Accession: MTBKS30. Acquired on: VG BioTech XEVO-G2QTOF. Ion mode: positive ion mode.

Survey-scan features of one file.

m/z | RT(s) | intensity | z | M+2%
283.266 | 589 | 2.5e2 | - | -
182.965 | 589 | 1.4e2 | - | -
140.999 | 589 | 1.4e2 | - | -
112.518 | 590 | 3.2e2 | - | -
281.244 | 590 | 2.4e2 | - | -
277.176 | 590 | 1.4e2 | - | -
132.531 | 590 | 2.8e2 | - | -
158.961 | 590 | 2.0e2 | - | -
160.981 | 591 | 1.6e2 | - | -
142.989 | 591 | 1.4e2 | - | -
496.329 | 591 | 3.7e2 | 1 | -
109.520 | 591 | 1.6e2 | - | -
286.910 | 591 | 1.3e2 | - | -
143.956 | 591 | 1.3e2 | - | -
188.963 | 592 | 1.6e2 | - | -
140.994 | 592 | 3.2e2 | - | -
354.404 | 592 | 1.6e2 | - | -
85.078 | 592 | 1.3e2 | - | -
91.503 | 594 | 3.4e2 | - | -
153.125 | 594 | 1.4e2 | - | -
190.956 | 594 | 2.6e2 | - | -
163.042 | 594 | 2.3e2 | - | -
110.019 | 594 | 1.3e2 | - | -
297.243 | 594 | 2.6e2 | - | -
101.071 | 594 | 1.8e2 | - | -
259.190 | 594 | 1.4e2 | - | -
354.409 | 594 | 1.4e2 | - | -
165.984 | 594 | 1.5e2 | - | -
106.086 | 594 | 1.3e2 | - | -
158.962 | 595 | 1.6e2 | - | -
131.534 | 595 | 2.4e2 | - | -
115.965 | 595 | 1.6e2 | - | -
112.520 | 595 | 2.7e2 | - | -
283.265 | 596 | 2.0e2 | - | -
195.995 | 596 | 1.9e2 | - | -
140.997 | 596 | 2.1e2 | - | -
255.226 | 596 | 3.0e2 | - | -
186.974 | 596 | 1.7e2 | - | -
143.961 | 596 | 2.2e2 | - | -
190.956 | 596 | 2.0e2 | - | -
223.985 | 597 | 2.9e2 | - | -
281.245 | 597 | 1.6e2 | - | -
255.230 | 598 | 3.9e2 | - | -
279.235 | 598 | 2.2e2 | - | -
281.251 | 598 | 2.4e2 | 1 | -
148.057 | 598 | 1.3e2 | - | -
335.197 | 599 | 1.3e2 | - | -
163.038 | 599 | 2.6e2 | - | -
255.222 | 599 | 1.6e2 | - | -
106.088 | 599 | 1.3e2 | - | -
121.066 | 600 | 1.7e2 | - | -
284.911 | 600 | 2.3e2 | - | -
182.967 | 600 | 1.6e2 | - | -
160.983 | 601 | 1.5e2 | - | -
91.508 | 601 | 1.4e2 | - | -
188.957 | 601 | 3.0e2 | - | -
176.090 | 601 | 2.2e2 | - | -
188.962 | 601 | 1.3e2 | - | -
165.982 | 601 | 2.4e2 | - | -
101.070 | 601 | 1.6e2 | - | -
160.099 | 601 | 1.3e2 | - | -
140.995 | 602 | 3.3e2 | - | -
109.521 | 602 | 1.6e2 | - | -
195.991 | 602 | 1.6e2 | - | -
178.991 | 603 | 1.6e2 | - | -
301.138 | 603 | 1.4e2 | - | -
255.233 | 604 | 2.9e2 | - | -
99.512 | 604 | 1.9e2 | - | -
110.020 | 604 | 1.9e2 | - | -
140.988 | 604 | 1.7e2 | - | -
279.229 | 604 | 1.4e2 | - | -
121.062 | 604 | 1.4e2 | - | -
112.519 | 604 | 3.8e2 | - | -
91.500 | 604 | 2.3e2 | - | -
449.106 | 604 | 1.7e2 | - | -
142.989 | 604 | 1.3e2 | - | -
165.986 | 605 | 1.9e2 | - | -
132.530 | 605 | 1.9e2 | - | -
156.990 | 605 | 3.4e2 | - | -
147.932 | 605 | 2.3e2 | - | -
182.962 | 605 | 2.1e2 | - | -
176.093 | 605 | 2.1e2 | - | -
149.931 | 606 | 2.5e2 | - | -
297.241 | 606 | 2.0e2 | - | -
195.995 | 606 | 1.9e2 | - | -
121.068 | 606 | 1.4e2 | - | -
279.162 | 606 | 3.3e2 | - | -
163.032 | 606 | 1.6e2 | - | -
221.970 | 606 | 1.3e2 | - | -
182.969 | 606 | 1.3e2 | - | -
284.270 | 607 | 1.5e2 | - | -
163.039 | 607 | 3.9e2 | - | -
176.088 | 607 | 1.7e2 | - | -
149.926 | 607 | 1.3e2 | - | -
140.997 | 607 | 3.6e2 | - | -
223.989 | 607 | 3.6e2 | - | -
205.088 | 607 | 2.5e2 | - | -
449.113 | 607 | 1.5e2 | - | -
91.502 | 608 | 2.7e2 | - | -
148.060 | 608 | 3.0e2 | - | -
